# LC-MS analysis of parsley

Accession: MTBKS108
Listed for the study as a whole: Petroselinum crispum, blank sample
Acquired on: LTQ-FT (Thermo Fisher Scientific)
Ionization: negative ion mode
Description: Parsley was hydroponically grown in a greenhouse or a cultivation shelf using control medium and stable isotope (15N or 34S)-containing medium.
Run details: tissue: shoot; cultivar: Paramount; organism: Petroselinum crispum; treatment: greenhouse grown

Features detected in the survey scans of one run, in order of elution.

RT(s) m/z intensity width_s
2999 839.3920 2.7e4 16
2999 1067.2439 2.0e4 10
3001 729.0979 5.9e4 22
3001 413.2185 4.7e4 14
3001 681.1580 4.1e4 23
3001 1097.4087 3.6e4 20
3001 993.2896 3.6e4 24
3001 699.1674 3.4e4 14
3001 1107.3570 2.6e4 15
3001 1399.3439 2.3e4 14
3003 607.2043 4.1e4 13
3003 545.1308 2.8e4 13
3003 1343.3536 2.6e4 13
3003 933.2683 2.3e4 13
3003 1024.2417 2.0e4 18
3004 649.9886 3.4e4 37
3004 526.1852 3.1e4 28
3004 1313.3424 2.8e4 11
3004 831.2718 1.7e4 15
3006 767.4101 7.6e4 13
3008 453.1044 1.9e4 19
3008 690.6269 1.8e4 24
3010 1299.2915 6.2e4 43
3010 563.1412 5.0e4 50
3010 777.2245 3.0e4 19
3012 593.2820 4.0e4 12
3012 607.3343 2.9e4 19
3012 689.3027 2.5e4 16
3012 1005.4765 1.9e4 10
3012 639.2301 1.9e4 15
3012 939.4452 1.8e4 19
3014 565.3235 5.9e4 18
3014 1127.3828 5.6e4 19
3014 689.1726 3.9e4 19
3014 591.1724 3.9e4 18
3014 941.4611 2.5e4 12
3014 1095.3569 2.3e4 14
3014 1381.1666 1.9e4 21
3016 915.4450 6.3e4 12
3016 445.2083 6.1e4 16
3016 581.5560 2.9e4 20
3016 613.8627 2.2e4 12
3018 1183.3730 8.7e4 14
3018 1117.5440 5.6e4 12
3018 1117.3624 2.8e4 12
3018 1203.3631 2.7e4 12
3020 489.1982 8.9e4 16
3020 443.1926 5.9e4 19
3020 1093.3407 3.5e4 18
3020 519.3180 2.9e4 18
3020 1179.3424 2.2e4 12
3020 736.6393 1.9e4 15
3020 1104.9412 1.9e4 26
3022 653.1724 8.5e4 14
3022 607.1671 6.7e4 14
3022 1343.3164 3.9e4 12
3022 1257.3169 3.7e4 12
3022 1287.3276 2.1e4 12
3026 965.3305 8.1e4 14
3026 681.3704 7.8e4 16
3026 633.1830 5.5e4 18
3026 999.2991 5.0e4 11
3026 551.1418 1.9e4 14
3027 1125.2729 7.4e4 10
3027 961.2986 4.4e4 14
3027 703.2817 4.1e4 12
3027 613.2507 3.4e4 12
3027 753.3911 2.5e4 40
3027 1229.4161 2.0e4 12
3029 1009.3209 4.0e4 12
3029 1097.4078 3.9e4 16
3029 973.2263 2.5e4 12
3029 951.1947 2.1e4 18
3029 1069.2474 1.9e4 14
3032 1169.2550 5.4e4 27
3032 481.1721 4.0e4 19
3032 565.2144 2.9e4 19
3032 811.4360 2.6e4 14
3032 625.3078 2.5e4 14
3032 480.4285 2.1e4 18
3032 1081.2461 1.9e4 28
3034 939.3151 9.1e4 15
3034 1360.2808 4.3e4 17
3034 421.2085 4.1e4 17
3034 581.5707 3.6e4 13
3034 842.1736 2.7e4 21
3034 1210.7500 2.2e4 25
3034 697.1622 1.7e4 25
3036 1071.3191 5.7e4 15
3036 581.5788 4.3e4 22
3036 526.1928 4.2e4 11
3036 649.9990 3.6e4 37
3036 1035.2404 3.5e4 21
3036 480.4366 3.0e4 25
3036 613.8887 2.9e4 37
3036 690.6239 2.8e4 20
3036 1035.1459 2.8e4 21
3036 849.9838 2.1e4 11
3036 1101.2256 2.1e4 15
3036 1159.2339 2.0e4 8
